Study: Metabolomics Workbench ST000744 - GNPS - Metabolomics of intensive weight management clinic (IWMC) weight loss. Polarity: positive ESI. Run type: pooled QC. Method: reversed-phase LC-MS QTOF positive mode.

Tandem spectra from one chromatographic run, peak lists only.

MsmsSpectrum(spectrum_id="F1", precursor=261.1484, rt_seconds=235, m_z=[98.9748,99.9800,140.0001,158.9958,159.0341,160.0388,180.9712,201.0206,201.0609,220.0552], abundance=[1000,283,267,211,158,218,119,362,125,241])

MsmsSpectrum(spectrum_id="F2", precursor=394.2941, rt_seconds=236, m_z=[116.1439,149.0215,150.0271,151.0278,152.0307,169.0345,281.1672,282.1720,377.3315,394.2956], abundance=[62,298,403,513,169,82,72,88,41,1000])

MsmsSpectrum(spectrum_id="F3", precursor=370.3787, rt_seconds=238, m_z=[59.0623,86.0662,95.0875,128.9534,311.3080,312.3341,325.3105,353.2987,353.3449,370.3761], abundance=[332,83,50,80,68,91,69,48,1000,724])

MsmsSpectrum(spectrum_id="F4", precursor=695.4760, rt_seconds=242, m_z=[219.1747,242.1093,579.5366,580.5370,622.3689,635.3970,676.3025,678.4507,678.4905,695.4743], abundance=[245,23,41,1000,27,23,20,126,27,417])

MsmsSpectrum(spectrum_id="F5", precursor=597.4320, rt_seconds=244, m_z=[219.1722,317.1837,319.1151,319.1873,413.2635,516.4858,544.4818,562.4902,580.5040,597.4267], abundance=[20,34,16,13,12,18,55,261,105,1000])

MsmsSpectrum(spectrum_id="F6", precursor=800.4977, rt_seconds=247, m_z=[59.0626,149.0230,167.0331,184.0746,391.2850,392.2882,393.2914,740.4120,782.5616,800.4953], abundance=[25,41,14,25,94,187,93,14,46,1000])

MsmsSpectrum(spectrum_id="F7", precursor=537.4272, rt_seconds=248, m_z=[59.0625,282.0553,385.2949,477.3098,477.3367,479.3828,519.4451,519.4667,519.9539,537.4240], abundance=[128,8,10,17,8,12,14,16,6,1000])

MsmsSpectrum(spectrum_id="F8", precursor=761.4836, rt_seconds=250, m_z=[179.1061,184.0715,219.1742,576.2659,688.3850,701.3546,701.3913,701.4263,744.4655,761.4844], abundance=[28,28,480,16,10,8,22,26,88,1000])

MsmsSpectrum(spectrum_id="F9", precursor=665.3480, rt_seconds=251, m_z=[119.0852,133.0648,235.1500,237.1639,279.1230,411.1843,429.1968,531.2641,605.4261,665.3488], abundance=[112,90,40,199,95,156,57,35,33,1000])

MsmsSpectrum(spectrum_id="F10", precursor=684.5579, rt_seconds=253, m_z=[59.0629,89.0583,133.0860,177.1111,341.0072,624.4465,643.2858,667.3567,667.5333,684.5615], abundance=[15,12,17,11,11,14,51,41,161,1000])

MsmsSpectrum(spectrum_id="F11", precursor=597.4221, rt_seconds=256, m_z=[219.1720,317.1761,516.4874,526.4719,544.4877,562.4925,579.4440,580.4094,580.4926,597.4252], abundance=[29,48,44,63,122,219,34,25,410,1000])

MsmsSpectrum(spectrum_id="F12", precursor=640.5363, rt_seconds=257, m_z=[133.0838,219.1711,220.1774,341.3368,371.2286,447.4147,604.4402,623.3918,623.5092,640.5369], abundance=[20,59,21,25,32,115,27,15,144,1000])

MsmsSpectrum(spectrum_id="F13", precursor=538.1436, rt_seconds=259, m_z=[207.0320,223.0625,281.0494,297.0843,299.0630,397.3713,477.3344,520.3818,521.1169,538.1464], abundance=[421,1000,937,125,292,205,80,111,621,543])

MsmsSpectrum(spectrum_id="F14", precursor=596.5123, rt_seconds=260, m_z=[133.0850,327.2038,341.3452,497.4740,515.4786,543.4791,561.4874,579.3948,579.4896,596.5089], abundance=[29,32,23,25,36,163,193,60,462,1000])

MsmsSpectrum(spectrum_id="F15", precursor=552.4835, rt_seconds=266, m_z=[133.0831,165.0898,177.1143,283.1732,476.2256,494.2281,499.4460,517.4590,535.4591,552.4836], abundance=[30,55,25,38,32,26,51,131,473,1000])

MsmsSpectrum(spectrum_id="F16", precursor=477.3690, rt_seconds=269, m_z=[59.0632,223.0521,271.2070,279.1142,305.0333,335.1769,361.0959,417.1593,436.3091,477.3719], abundance=[93,128,138,233,110,448,338,1000,72,428])

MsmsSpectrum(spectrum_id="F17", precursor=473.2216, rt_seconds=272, m_z=[117.0093,147.0200,147.1168,165.0303,210.9908,229.0017,305.0336,361.0958,417.1575,473.2203], abundance=[27,163,43,68,51,70,78,174,1000,430])

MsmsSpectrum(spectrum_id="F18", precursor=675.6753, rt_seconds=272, m_z=[184.0724,185.0760,186.0765,285.1612,303.3090,321.3109,338.3407,397.2849,616.1736,657.5294], abundance=[831,234,101,51,41,108,1000,22,30,28])

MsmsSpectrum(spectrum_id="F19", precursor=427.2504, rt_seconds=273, m_z=[164.9849,179.0009,192.9827,194.9966,247.0634,261.0750,329.1361,410.3950,410.4327,427.2522], abundance=[127,162,23,37,70,15,31,55,15,1000])

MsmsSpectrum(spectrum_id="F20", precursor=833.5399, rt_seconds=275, m_z=[219.1750,361.1032,417.1609,592.2639,648.3151,648.3489,704.3900,770.5196,815.5939,833.5438], abundance=[49,30,932,123,32,37,69,32,39,1000])

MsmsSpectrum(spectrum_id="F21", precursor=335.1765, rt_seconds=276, m_z=[159.0747,205.0412,213.1176,215.1511,243.1755,265.1359,271.2112,279.1126,283.1440,335.1790], abundance=[78,60,51,48,117,50,212,149,52,1000])

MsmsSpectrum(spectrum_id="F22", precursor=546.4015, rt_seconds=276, m_z=[74.0954,155.1255,291.2151,291.2284,335.2679,511.4034,529.3645,529.3958,546.3970], abundance=[17,17,34,11,12,91,190,38,1000])

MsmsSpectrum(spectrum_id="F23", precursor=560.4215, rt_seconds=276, m_z=[88.1122,165.0843,170.1324,524.4614,543.4308,560.4196], abundance=[186,7,9,16,16,1000])

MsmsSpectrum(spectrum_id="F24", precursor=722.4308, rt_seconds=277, m_z=[101.1069,102.1276,335.1767,453.1178,509.1847,565.2427,621.3089,720.1398,722.4255], abundance=[12,272,10,9,45,33,620,6,1000])

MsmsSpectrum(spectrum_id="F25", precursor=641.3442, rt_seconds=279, m_z=[455.1281,456.1330,510.1882,511.1904,512.1943,567.2535,568.2565,623.3138,624.3196,641.3469], abundance=[27,24,23,98,135,50,143,49,1000,222])

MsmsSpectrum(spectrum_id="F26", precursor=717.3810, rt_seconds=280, m_z=[97.0762,125.0042,184.0729,621.3041,643.3021,659.2731,681.5264,700.5457,717.3802], abundance=[313,14,761,27,27,52,17,17,1000])

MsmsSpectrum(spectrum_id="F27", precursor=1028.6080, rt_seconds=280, m_z=[335.1768,391.2854,509.1818,565.2460,621.3107,638.3369,1028.6171], abundance=[10,22,39,71,1000,383,140])

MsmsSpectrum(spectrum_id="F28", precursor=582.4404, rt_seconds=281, m_z=[215.1382,223.0511,279.1152,413.3260,431.3364,453.1210,509.1859,547.4041,565.2485,565.4020], abundance=[44,80,82,218,302,68,231,61,1000,275])

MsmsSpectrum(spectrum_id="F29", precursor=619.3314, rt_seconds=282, m_z=[431.1476,509.1886], abundance=[1000,362])

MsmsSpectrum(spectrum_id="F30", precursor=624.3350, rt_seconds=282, m_z=[224.0549,336.1806,337.1834,455.1291,456.1286,510.1907,511.1914,512.1945,567.2526,568.2573], abundance=[97,119,117,204,174,136,631,1000,252,963])

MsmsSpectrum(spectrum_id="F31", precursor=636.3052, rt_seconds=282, m_z=[297.1260,431.1417,509.1870,565.2374,565.2559,619.3150,621.2765,621.3133,636.3145], abundance=[104,94,205,108,36,151,75,1000,153])

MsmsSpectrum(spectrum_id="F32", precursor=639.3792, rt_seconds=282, m_z=[280.1180,335.1773,336.1809,453.1219,454.1258,509.1844,510.1875,565.2478,566.2496,622.3122], abundance=[141,84,100,74,101,169,248,109,365,1000])

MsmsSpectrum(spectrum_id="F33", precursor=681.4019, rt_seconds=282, m_z=[215.1424,223.0519,271.2057,279.1142,335.1778,453.1226,509.1847,565.2474,621.3099,622.3217], abundance=[25,54,66,77,122,119,364,396,1000,59])

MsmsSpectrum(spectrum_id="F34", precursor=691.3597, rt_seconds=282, m_z=[71.0626,184.0732,263.1477,413.2663,509.1839,565.2479,621.3143,640.7977,691.3596], abundance=[179,52,11,27,36,27,15,9,1000])

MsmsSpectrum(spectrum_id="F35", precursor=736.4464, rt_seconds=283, m_z=[116.1062,116.1436,184.0751,621.3095,622.3160,623.3148,676.4369,734.0922,734.1610,736.4468], abundance=[15,412,18,44,63,113,23,26,14,1000])

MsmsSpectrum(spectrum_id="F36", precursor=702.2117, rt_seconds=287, m_z=[184.0731,341.0175,355.0723,371.1021,429.0869,445.1204,643.2911,644.2917,667.1780,702.2125], abundance=[287,149,346,398,271,303,191,360,90,1000])

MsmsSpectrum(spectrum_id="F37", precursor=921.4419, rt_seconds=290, m_z=[301.1406,643.2910,921.4379], abundance=[288,1000,951])

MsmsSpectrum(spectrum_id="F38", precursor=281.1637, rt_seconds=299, m_z=[121.0283,122.0314,123.0352,149.0230,150.0260,151.0277,205.0785,206.0870,207.0885,281.1649], abundance=[55,42,33,649,931,1000,26,80,186,294])

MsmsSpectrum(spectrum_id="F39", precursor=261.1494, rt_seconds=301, m_z=[98.9750,99.9789,140.0008,141.0016,144.1048,159.0019,159.9668,160.0409,201.0204,242.9494], abundance=[1000,298,494,189,143,276,201,50,56,186])

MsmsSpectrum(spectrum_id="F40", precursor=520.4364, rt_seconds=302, m_z=[88.1130,102.1335,174.1268,315.2171,385.3116,502.3601,503.2824,503.3188,503.3389,520.4346], abundance=[323,83,62,62,183,105,52,501,105,1000])

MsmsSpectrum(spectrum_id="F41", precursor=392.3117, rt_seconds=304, m_z=[71.0864,113.1343,121.0274,149.0230,150.0263,167.0347,168.0373,262.1514,279.1588,280.1611], abundance=[36,25,28,1000,484,108,54,28,37,67])

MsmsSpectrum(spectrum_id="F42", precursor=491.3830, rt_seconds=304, m_z=[59.0629,100.1126,101.0774,101.1051,101.1143,459.3725,491.3851], abundance=[439,75,8,50,25,53,1000])

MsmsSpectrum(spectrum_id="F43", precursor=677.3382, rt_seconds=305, m_z=[125.0000,184.0733,185.0763,186.0775,659.5367,675.3895], abundance=[21,1000,376,167,49,25])

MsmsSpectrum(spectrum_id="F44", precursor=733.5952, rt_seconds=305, m_z=[184.0731,657.5293,675.5442,733.5986], abundance=[235,10,1000,188])

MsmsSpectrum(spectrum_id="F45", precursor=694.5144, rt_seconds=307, m_z=[280.2584,448.7841,474.4631,492.4750,579.5347,654.4146,664.9796,665.4731,669.4794,694.5142], abundance=[16,18,74,72,373,31,50,23,12,1000])

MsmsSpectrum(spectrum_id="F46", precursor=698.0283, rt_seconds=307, m_z=[146.9797,493.4761,514.4570,515.4613,638.4507,639.4545,696.2891,698.0222], abundance=[25,19,601,502,838,1000,28,98])

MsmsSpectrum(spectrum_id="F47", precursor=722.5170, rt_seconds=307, m_z=[102.1268,124.9977,184.0715,467.3693,468.3707,621.3115,705.4526,705.4825,705.5135,722.5270], abundance=[36,14,167,16,38,48,12,12,20,1000])

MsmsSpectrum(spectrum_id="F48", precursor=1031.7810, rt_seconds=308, m_z=[694.5002,694.5225,697.5129,697.5449,698.5297,698.5530,837.5202,1031.7770], abundance=[9,9,84,107,19,28,10,1000])

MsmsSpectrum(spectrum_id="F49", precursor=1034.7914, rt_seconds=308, m_z=[413.2654,514.4701,638.4463,643.3100,644.2839,697.5214,698.5087,698.5209,698.5381,1034.7838], abundance=[86,48,181,54,61,1000,43,42,111,492])

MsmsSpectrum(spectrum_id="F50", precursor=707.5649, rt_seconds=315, m_z=[429.2392,494.4933,500.4818,524.4993,648.4929,707.5643], abundance=[8,17,12,111,200,1000])

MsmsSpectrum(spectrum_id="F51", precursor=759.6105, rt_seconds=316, m_z=[184.0730,683.5487,701.5579,759.6069], abundance=[222,11,1000,221])

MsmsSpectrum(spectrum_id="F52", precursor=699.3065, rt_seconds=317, m_z=[184.0712,421.2783,516.4832,579.5359,601.4927,640.4688,664.4589,675.5469,682.4077,697.5562], abundance=[419,97,645,76,154,1000,121,123,164,373])

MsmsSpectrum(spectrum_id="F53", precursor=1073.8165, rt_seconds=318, m_z=[540.4714,664.4549,664.4831,723.5410,724.4812,724.5234,724.5582,1052.9829,1073.8215], abundance=[73,87,45,1000,11,68,60,18,675])

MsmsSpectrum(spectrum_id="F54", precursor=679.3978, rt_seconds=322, m_z=[59.0621,184.0731,185.0768,186.0764,621.3469,677.2449,679.3876], abundance=[48,104,34,13,40,7,1000])

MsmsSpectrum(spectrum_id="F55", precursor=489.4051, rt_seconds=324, m_z=[59.0612,59.0670,161.1355,317.1079,377.1357,431.3556,489.4047], abundance=[95,54,10,30,30,102,1000])

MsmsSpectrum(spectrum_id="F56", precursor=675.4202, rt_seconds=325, m_z=[124.9998,184.0719,616.1657,617.1993,657.5444,658.4355,675.4214], abundance=[7,317,7,5,7,7,1000])

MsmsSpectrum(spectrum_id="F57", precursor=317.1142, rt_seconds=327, m_z=[88.1113,107.0838,133.0993,256.9646,300.2500,317.1133], abundance=[22,24,36,122,27,1000])

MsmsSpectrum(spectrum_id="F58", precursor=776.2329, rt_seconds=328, m_z=[184.0719,281.0508,355.0701,371.1022,429.0889,445.1202,593.4519,717.4462,741.1960,776.2343], abundance=[152,133,297,391,178,225,230,233,159,1000])

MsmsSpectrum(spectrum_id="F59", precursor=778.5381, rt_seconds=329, m_z=[184.0721,281.0515,355.0681,357.0671,371.1037,373.1003,431.0862,447.1146,743.1940,778.5383], abundance=[151,26,31,35,33,33,25,23,33,1000])

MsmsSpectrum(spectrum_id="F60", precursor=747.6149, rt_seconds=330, m_z=[184.0728,301.1424,469.3400,689.5582], abundance=[261,21,15,1000])
